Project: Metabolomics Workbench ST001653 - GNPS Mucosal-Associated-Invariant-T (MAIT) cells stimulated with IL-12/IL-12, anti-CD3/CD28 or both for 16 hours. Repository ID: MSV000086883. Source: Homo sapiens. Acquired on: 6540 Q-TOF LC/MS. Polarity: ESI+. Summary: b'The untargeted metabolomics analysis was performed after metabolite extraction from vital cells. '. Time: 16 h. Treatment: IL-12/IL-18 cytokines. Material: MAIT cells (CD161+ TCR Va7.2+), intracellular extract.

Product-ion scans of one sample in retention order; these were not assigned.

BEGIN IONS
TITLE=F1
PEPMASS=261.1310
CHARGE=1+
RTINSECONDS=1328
64.977 2
69.022 4
81.966 1
105.937 2
120.077 22
152.114 5
163.136 6
175.893 1
200.204 5
261.133 100
END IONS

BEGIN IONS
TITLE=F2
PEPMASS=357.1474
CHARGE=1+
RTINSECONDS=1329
88.020 28
90.975 34
132.100 5
146.117 50
220.930 7
271.748 5
313.809 14
313.834 3
357.144 100
END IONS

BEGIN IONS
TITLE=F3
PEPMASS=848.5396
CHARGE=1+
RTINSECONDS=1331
146.982 6
780.550 65
781.554 38
782.566 100
783.569 42
848.539 21
END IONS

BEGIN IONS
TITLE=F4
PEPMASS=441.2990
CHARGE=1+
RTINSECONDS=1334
64.977 14
85.099 17
90.978 18
142.938 18
171.002 15
221.012 20
322.807 23
388.276 25
405.310 18
441.300 100
END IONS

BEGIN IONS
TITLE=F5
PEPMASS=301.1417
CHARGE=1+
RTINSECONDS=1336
106.084 23
119.054 8
136.119 100
142.031 26
160.989 63
173.136 7
215.171 23
301.141 39
END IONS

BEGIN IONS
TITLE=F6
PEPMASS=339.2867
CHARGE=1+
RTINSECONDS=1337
68.058 37
71.086 10
87.043 39
90.976 23
126.978 22
136.006 27
193.143 7
200.016 7
200.183 9
339.284 100
END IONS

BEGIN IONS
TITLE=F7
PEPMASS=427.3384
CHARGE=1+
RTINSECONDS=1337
81.070 6
85.103 4
90.976 17
144.075 7
158.964 11
226.951 7
284.293 8
305.110 5
354.172 9
427.339 100
END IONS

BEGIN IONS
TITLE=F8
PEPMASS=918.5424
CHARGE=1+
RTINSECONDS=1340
646.750 13
715.043 14
780.553 20
782.567 100
783.570 62
784.579 23
851.554 17
852.553 14
853.551 14
896.933 20
END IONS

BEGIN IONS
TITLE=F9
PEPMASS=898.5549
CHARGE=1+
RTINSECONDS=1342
86.098 13
146.986 11
626.825 7
681.441 8
830.568 100
831.567 71
832.139 6
832.573 9
833.575 7
898.549 28
END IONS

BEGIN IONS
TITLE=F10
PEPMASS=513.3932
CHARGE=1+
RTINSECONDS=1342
106.951 13
117.090 11
158.962 11
212.905 11
231.212 11
345.235 17
365.246 10
495.378 52
496.380 17
513.398 100
END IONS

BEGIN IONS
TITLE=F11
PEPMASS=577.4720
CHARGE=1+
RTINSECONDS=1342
60.080 13
81.031 11
169.079 15
179.107 11
288.920 39
305.113 9
468.333 9
511.278 10
512.166 14
577.480 100
END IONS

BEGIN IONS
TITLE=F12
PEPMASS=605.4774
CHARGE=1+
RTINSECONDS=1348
127.107 4
202.089 5
309.274 4
401.796 6
431.269 6
439.377 9
449.356 5
464.304 5
588.195 7
605.479 100
END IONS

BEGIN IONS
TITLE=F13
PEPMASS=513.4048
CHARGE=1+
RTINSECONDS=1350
89.063 19
90.974 11
153.090 10
155.142 9
208.139 10
345.240 18
403.204 11
458.327 11
481.356 10
513.411 100
END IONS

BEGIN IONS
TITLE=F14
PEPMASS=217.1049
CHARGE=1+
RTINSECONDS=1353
80.947 8
83.085 2
100.881 3
106.907 1
111.115 17
118.080 10
118.114 1
142.064 4
149.897 1
217.104 100
END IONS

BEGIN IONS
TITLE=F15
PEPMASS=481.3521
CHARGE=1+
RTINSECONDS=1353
133.086 5
197.989 5
305.241 6
314.799 5
329.172 4
365.276 9
366.277 7
428.140 8
449.295 4
481.352 100
END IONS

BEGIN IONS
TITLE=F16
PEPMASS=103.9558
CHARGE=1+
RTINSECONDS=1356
60.080 100
61.006 4
END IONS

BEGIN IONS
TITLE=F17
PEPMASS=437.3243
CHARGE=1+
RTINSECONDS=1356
80.948 12
95.084 10
112.083 12
124.013 9
137.133 8
192.134 7
274.798 9
371.221 19
396.378 8
437.323 100
END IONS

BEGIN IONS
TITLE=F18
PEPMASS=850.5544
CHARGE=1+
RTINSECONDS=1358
146.980 5
669.479 5
723.494 6
765.492 5
782.568 100
783.570 43
784.572 10
793.479 5
820.965 6
850.561 27
END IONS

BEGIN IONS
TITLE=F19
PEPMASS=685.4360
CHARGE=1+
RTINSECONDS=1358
101.094 9
216.917 8
309.279 4
344.903 5
463.862 5
505.098 7
627.292 7
656.168 4
664.780 7
685.434 100
END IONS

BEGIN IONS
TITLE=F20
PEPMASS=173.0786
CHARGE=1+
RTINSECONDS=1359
72.937 39
73.952 15
84.951 29
92.903 100
100.932 44
107.072 29
132.000 58
133.928 42
133.972 6
146.084 92
END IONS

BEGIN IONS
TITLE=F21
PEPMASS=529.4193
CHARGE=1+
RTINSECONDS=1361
82.944 10
127.110 16
259.171 15
301.124 14
324.892 13
410.982 11
484.309 23
505.346 11
513.561 20
529.420 100
END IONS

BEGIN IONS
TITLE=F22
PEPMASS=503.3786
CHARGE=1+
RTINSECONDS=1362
72.044 44
93.069 64
214.918 64
220.931 45
260.802 39
309.284 48
371.075 52
395.321 41
416.891 100
471.346 79
END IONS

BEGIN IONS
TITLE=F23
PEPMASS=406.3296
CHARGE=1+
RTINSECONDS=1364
101.060 58
112.989 43
140.917 41
150.089 54
179.126 65
213.087 43
375.242 53
377.198 66
377.451 66
406.324 100
END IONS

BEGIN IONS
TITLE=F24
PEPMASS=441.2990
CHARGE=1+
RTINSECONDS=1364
81.071 90
88.048 46
123.040 50
153.991 36
155.036 32
213.128 37
220.939 44
315.155 34
421.951 56
441.297 100
END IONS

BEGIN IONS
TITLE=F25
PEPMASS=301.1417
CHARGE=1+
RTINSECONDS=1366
90.064 95
147.113 34
170.873 97
178.115 75
178.155 7
181.170 10
214.860 28
214.880 8
240.842 100
295.192 46
END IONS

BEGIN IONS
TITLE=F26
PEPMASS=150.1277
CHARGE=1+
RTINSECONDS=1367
66.041 36
68.981 91
69.004 11
83.067 95
84.935 40
108.082 83
120.080 30
121.877 11
135.105 87
150.126 100
END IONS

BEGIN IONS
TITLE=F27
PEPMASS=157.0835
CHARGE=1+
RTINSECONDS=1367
72.986 20
74.931 43
82.014 13
88.013 100
88.054 7
END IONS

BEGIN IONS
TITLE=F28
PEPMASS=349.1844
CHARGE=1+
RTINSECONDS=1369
77.090 1
80.984 1
90.976 8
172.030 2
184.883 8
259.244 2
283.931 2
313.021 5
320.126 1
349.183 100
END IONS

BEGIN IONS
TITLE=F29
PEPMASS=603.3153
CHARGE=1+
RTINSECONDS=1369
226.948 7
319.299 10
394.826 7
408.788 6
418.871 7
468.754 10
488.306 5
506.904 8
557.348 9
603.313 100
END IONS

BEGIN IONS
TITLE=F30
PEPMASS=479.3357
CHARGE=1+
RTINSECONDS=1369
219.075 16
247.164 27
251.192 14
332.102 15
365.144 21
365.283 18
371.241 20
374.821 17
404.476 15
479.334 100
END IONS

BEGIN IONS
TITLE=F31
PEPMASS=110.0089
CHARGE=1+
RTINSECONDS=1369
68.981 30
69.994 100
70.030 5
95.114 24
97.952 27
97.970 7
97.986 15
END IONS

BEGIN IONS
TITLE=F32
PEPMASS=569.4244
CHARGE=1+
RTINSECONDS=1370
91.983 100
183.209 28
214.996 50
239.125 49
278.893 30
288.921 31
328.808 31
523.131 29
525.711 53
535.100 41
END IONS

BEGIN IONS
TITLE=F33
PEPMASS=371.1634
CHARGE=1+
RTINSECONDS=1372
90.978 80
123.042 45
189.029 68
244.851 44
250.840 97
259.001 100
288.858 43
295.875 49
315.981 83
334.848 89
END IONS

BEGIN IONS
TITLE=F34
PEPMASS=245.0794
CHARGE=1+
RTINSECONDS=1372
84.079 25
84.960 100
124.088 15
132.887 19
146.936 17
162.901 19
172.931 20
176.938 12
184.902 17
226.965 27
END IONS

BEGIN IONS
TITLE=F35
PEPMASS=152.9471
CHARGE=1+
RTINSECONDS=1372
70.979 100
83.048 73
122.072 34
END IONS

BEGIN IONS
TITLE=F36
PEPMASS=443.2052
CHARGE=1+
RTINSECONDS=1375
82.944 11
90.978 17
110.102 6
142.938 21
281.797 5
358.834 8
363.176 8
370.730 5
414.302 11
443.205 100
END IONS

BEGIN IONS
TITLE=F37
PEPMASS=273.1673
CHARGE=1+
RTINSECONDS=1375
84.957 41
90.976 100
91.006 8
114.972 53
126.937 58
132.103 53
142.832 13
201.886 42
273.167 56
END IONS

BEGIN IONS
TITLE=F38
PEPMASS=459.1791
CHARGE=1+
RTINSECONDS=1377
80.946 12
98.102 12
107.964 10
132.985 10
158.908 8
220.064 11
310.859 9
356.783 8
401.813 9
459.180 100
END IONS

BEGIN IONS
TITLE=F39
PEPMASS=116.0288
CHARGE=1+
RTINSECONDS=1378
60.080 31
62.981 59
63.009 4
68.982 40
74.929 100
75.001 20
76.998 34
88.013 45
END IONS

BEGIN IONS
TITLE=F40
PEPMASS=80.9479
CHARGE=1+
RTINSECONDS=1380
76.485 100
76.506 9
76.523 6
END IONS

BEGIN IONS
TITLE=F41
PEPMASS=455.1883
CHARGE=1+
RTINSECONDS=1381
82.944 100
87.045 94
96.922 46
98.920 71
145.040 29
235.916 7
246.067 7
272.150 27
429.398 6
455.191 90
END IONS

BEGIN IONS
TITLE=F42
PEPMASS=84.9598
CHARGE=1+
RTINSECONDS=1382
62.059 13
62.068 6
63.927 100
63.957 11
END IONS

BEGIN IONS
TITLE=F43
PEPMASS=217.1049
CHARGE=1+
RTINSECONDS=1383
84.959 32
98.937 19
113.029 24
113.963 20
118.918 22
128.871 14
153.005 13
156.863 16
162.071 46
217.103 100
END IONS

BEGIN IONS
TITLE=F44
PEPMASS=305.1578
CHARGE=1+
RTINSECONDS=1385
84.959 26
142.962 8
172.857 4
177.874 7
187.029 4
201.865 6
216.875 4
236.844 7
266.832 16
305.159 100
END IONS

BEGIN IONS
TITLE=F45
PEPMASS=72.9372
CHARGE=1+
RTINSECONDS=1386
63.927 100
END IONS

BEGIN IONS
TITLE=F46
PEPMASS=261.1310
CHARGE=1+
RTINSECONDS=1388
84.960 20
97.935 21
123.969 9
136.060 16
151.921 11
159.882 8
183.936 23
198.932 23
215.867 10
261.131 100
END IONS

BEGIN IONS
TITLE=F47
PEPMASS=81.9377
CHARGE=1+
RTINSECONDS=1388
60.299 6
81.937 100
END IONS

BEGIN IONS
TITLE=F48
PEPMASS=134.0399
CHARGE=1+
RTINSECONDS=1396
60.988 39
62.982 42
64.928 100
74.932 31
75.003 12
86.017 49
92.991 23
94.897 11
104.008 18
119.037 32
END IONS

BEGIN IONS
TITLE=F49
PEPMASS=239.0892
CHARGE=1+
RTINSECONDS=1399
84.957 38
89.057 34
90.976 48
99.094 17
137.966 73
149.905 44
151.914 63
167.915 25
194.959 31
208.912 100
END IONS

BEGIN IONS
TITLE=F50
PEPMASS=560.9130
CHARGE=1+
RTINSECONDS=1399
72.025 40
121.027 63
136.060 64
231.077 100
418.770 36
474.298 29
487.793 76
495.677 45
506.697 30
521.344 62
END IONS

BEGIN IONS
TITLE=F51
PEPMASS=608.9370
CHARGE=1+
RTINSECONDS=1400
113.024 100
157.049 29
263.734 31
476.322 58
492.679 41
522.608 30
527.298 66
552.125 54
572.678 39
575.923 29
END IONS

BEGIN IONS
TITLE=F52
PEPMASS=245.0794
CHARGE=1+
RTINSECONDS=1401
76.934 29
140.864 13
144.917 100
144.969 10
155.859 71
171.883 38
175.859 34
177.065 61
END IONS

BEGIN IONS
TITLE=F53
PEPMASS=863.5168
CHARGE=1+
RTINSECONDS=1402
707.809 30
778.691 30
793.805 69
812.559 100
818.510 31
822.638 94
823.524 25
833.004 61
834.498 83
834.583 55
END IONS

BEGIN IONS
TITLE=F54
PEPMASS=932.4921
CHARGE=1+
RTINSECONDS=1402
192.049 63
784.425 51
800.191 47
825.644 32
863.947 100
876.542 61
888.469 33
888.788 36
902.981 38
916.434 28
END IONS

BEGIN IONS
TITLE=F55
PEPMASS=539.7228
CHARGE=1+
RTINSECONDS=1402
60.045 100
101.963 56
125.986 49
164.055 61
393.739 78
426.846 41
447.767 61
465.687 69
478.656 41
482.678 56
END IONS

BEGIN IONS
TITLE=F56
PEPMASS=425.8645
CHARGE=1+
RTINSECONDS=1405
85.962 98
123.118 71
136.060 100
164.054 55
294.820 49
296.865 46
296.934 28
315.827 40
355.789 91
360.412 53
END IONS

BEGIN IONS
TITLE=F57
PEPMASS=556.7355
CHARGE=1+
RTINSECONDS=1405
152.055 30
177.064 54
192.055 100
334.817 35
359.896 58
457.803 30
459.225 47
476.154 81
499.694 69
516.697 44
END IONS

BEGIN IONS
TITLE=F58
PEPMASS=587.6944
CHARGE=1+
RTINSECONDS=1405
97.026 63
136.060 81
177.069 100
221.084 42
440.927 31
469.656 49
483.243 84
507.657 48
539.615 61
543.617 32
END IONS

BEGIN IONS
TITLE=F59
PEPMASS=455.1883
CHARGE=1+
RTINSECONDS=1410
115.037 36
119.035 23
232.867 20
322.319 29
333.779 31
352.754 24
367.342 58
369.429 51
393.832 20
455.194 100
END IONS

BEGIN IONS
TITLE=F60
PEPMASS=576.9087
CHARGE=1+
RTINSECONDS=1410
97.028 53
135.028 33
136.060 100
137.057 54
164.921 44
503.311 71
529.133 57
532.717 47
536.743 40
560.915 45
END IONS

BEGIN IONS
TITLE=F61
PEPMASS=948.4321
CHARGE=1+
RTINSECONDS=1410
115.054 62
136.060 100
653.451 19
735.302 55
848.501 28
870.942 18
880.342 21
885.035 71
898.409 35
929.829 28
END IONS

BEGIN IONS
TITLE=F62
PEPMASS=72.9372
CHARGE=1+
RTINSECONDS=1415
61.928 100
END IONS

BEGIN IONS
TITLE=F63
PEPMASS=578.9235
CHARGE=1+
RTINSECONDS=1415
136.061 76
164.054 40
409.975 72
439.822 52
445.826 36
501.187 66
558.650 41
560.902 58
563.689 37
572.155 100
END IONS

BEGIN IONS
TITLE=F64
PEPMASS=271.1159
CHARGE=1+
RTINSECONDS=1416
84.961 82
114.897 55
118.918 45
128.987 74
155.973 51
170.863 100
199.867 32
214.105 96
220.929 28
230.960 47
END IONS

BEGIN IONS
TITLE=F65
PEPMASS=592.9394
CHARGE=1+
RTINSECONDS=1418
136.062 89
137.065 28
192.054 52
408.845 26
457.785 34
497.146 35
505.704 32
524.666 34
556.647 28
560.915 100
END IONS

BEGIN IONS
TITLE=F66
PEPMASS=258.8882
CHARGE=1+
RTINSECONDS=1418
108.045 34
111.869 42
122.965 48
129.880 34
136.930 42
148.060 47
164.055 67
172.863 35
173.977 100
223.860 60
END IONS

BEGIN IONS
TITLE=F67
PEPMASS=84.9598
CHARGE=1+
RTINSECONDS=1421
79.942 100
END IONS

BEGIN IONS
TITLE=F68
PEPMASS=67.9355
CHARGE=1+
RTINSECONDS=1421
62.940 100
END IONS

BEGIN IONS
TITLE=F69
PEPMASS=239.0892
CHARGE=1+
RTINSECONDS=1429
70.941 43
72.936 100
84.938 66
117.958 73
130.028 33
151.918 70
156.888 31
175.849 40
190.935 42
197.868 52
END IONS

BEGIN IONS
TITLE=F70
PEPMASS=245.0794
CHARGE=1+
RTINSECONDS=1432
76.929 81
93.972 84
140.873 62
148.880 24
156.866 36
171.863 14
174.080 15
185.909 61
189.870 100
228.926 24
END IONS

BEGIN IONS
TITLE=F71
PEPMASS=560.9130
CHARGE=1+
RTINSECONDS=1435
84.043 17
85.042 62
136.061 100
312.831 10
320.209 11
393.680 23
457.334 23
515.884 25
522.707 11
531.661 13
END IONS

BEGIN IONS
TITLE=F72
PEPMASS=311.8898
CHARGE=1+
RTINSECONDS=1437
69.968 16
136.060 100
136.090 10
147.872 24
167.182 12
208.861 91
213.868 46
214.180 59
234.186 13
294.813 23
END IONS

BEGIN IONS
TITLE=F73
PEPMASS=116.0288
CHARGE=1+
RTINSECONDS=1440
60.986 31
71.928 9
72.938 100
72.987 38
75.003 82
75.024 8
76.996 10
86.021 7
101.059 19
END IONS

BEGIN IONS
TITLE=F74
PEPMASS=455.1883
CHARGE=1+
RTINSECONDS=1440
131.930 81
152.053 53
177.063 100
306.850 72
329.146 25
335.790 89
336.119 25
363.731 32
369.742 38
426.735 13
END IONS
